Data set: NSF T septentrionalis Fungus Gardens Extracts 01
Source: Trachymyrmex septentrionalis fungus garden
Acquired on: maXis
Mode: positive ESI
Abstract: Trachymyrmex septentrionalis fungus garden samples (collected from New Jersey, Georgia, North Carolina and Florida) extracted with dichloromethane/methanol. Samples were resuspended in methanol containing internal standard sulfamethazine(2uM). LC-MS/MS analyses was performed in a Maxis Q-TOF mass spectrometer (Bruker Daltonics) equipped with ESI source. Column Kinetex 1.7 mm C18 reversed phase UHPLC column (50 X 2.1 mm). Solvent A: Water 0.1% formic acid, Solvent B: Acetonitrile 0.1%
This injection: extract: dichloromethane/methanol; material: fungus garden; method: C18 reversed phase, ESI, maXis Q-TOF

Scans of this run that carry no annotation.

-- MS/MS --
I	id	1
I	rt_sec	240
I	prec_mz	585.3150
- 201.105:59
- 271.038:73
- 277.094:59
- 304.150:801
- 305.156:220
- 351.672:65
- 390.922:68
- 409.438:78
- 424.173:70
- 427.053:69
- 432.060:59
- 436.905:87
- 498.240:61
- 557.314:105
- 568.300:116
- 582.318:1000
- 582.822:707
- 583.325:244

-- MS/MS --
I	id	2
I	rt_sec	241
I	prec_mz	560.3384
- 195.073:441
- 245.175:336
- 273.988:437
- 276.868:380
- 282.178:1000
- 302.137:437
- 360.650:348
- 364.033:413
- 367.063:348
- 411.138:364
- 451.491:389
- 457.161:364
- 498.931:348
- 524.186:369
- 550.244:405
- 557.318:539
- 557.794:761
- 558.298:413

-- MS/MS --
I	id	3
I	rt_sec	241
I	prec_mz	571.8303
- 216.129:312
- 221.140:1000
- 230.911:347
- 239.147:316
- 261.132:358
- 283.171:372
- 287.141:386
- 301.098:389
- 303.153:375
- 326.209:309
- 358.186:305
- 401.945:281
- 419.229:298
- 435.210:291
- 510.327:404
- 524.285:295
- 553.232:400
- 570.285:288

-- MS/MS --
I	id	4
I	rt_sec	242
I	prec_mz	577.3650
- 177.113:598
- 178.088:262
- 188.100:1000
- 221.136:700
- 263.132:280
- 309.191:297
- 326.220:265
- 385.198:341
- 398.684:367
- 438.455:286
- 467.881:280
- 473.708:318
- 523.271:670
- 525.303:329
- 567.295:481
- 569.316:321
- 569.353:315
- 575.289:344

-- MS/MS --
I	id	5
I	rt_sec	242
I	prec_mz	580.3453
- 176.103:259
- 217.104:333
- 218.118:302
- 221.141:1000
- 239.081:336
- 289.155:367
- 308.122:272
- 309.197:558
- 331.169:333
- 340.979:302
- 407.225:302
- 415.897:275
- 423.194:262
- 455.099:426
- 506.078:265
- 508.271:265
- 523.270:472
- 524.285:312

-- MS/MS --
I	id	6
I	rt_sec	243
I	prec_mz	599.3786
- 166.093:396
- 177.052:400
- 177.110:889
- 216.134:392
- 219.125:1000
- 221.140:454
- 229.121:392
- 253.122:400
- 265.164:762
- 279.996:392
- 309.192:562
- 368.082:388
- 388.074:438
- 412.987:465
- 422.488:419
- 425.170:454
- 513.163:435
- 551.330:489

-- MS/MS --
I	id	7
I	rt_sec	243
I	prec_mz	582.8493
- 178.116:320
- 180.059:277
- 197.117:266
- 215.067:314
- 219.128:294
- 341.194:311
- 383.026:286
- 383.101:277
- 435.219:437
- 437.244:271
- 455.198:260
- 465.224:271
- 490.157:251
- 554.257:294
- 579.308:1000
- 579.807:443
- 580.305:251
- 581.219:297

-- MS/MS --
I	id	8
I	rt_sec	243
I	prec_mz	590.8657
- 168.105:312
- 177.109:383
- 221.140:1000
- 254.175:330
- 278.160:296
- 308.985:349
- 327.200:333
- 333.122:299
- 344.915:410
- 345.125:287
- 346.991:281
- 376.179:287
- 377.090:321
- 382.259:333
- 397.248:370
- 476.006:380
- 523.271:346
- 569.325:321

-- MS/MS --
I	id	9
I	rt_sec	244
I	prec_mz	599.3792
- 168.106:254
- 173.082:275
- 177.111:1000
- 177.136:277
- 199.132:239
- 221.138:391
- 283.181:391
- 327.156:265
- 353.205:334
- 385.098:242
- 390.110:294
- 398.075:254
- 441.266:246
- 455.002:242
- 470.010:263
- 509.216:249
- 525.273:254
- 526.274:308

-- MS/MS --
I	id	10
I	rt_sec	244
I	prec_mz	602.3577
- 172.115:312
- 177.840:357
- 188.105:1000
- 217.129:289
- 221.138:656
- 239.101:318
- 248.056:344
- 309.204:321
- 347.650:295
- 355.235:344
- 359.218:302
- 391.189:714
- 435.032:334
- 469.237:315
- 489.111:377
- 490.972:315
- 526.253:338
- 546.032:312

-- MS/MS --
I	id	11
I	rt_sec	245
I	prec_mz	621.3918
- 177.113:1000
- 197.133:369
- 199.091:535
- 199.134:501
- 210.115:431
- 219.118:342
- 221.138:742
- 222.151:388
- 283.189:418
- 309.192:622
- 327.201:425
- 351.224:351
- 353.213:612
- 359.686:332
- 360.191:434
- 391.158:311
- 434.156:320
- 493.012:323

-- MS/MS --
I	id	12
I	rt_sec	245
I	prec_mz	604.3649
- 221.156:658
- 239.070:678
- 281.172:671
- 305.282:737
- 314.112:697
- 329.184:704
- 348.141:697
- 360.115:790
- 372.906:724
- 485.113:685
- 501.130:652
- 525.105:704
- 545.836:678
- 567.157:678
- 595.302:652
- 601.326:994
- 601.824:1000
- 601.874:836
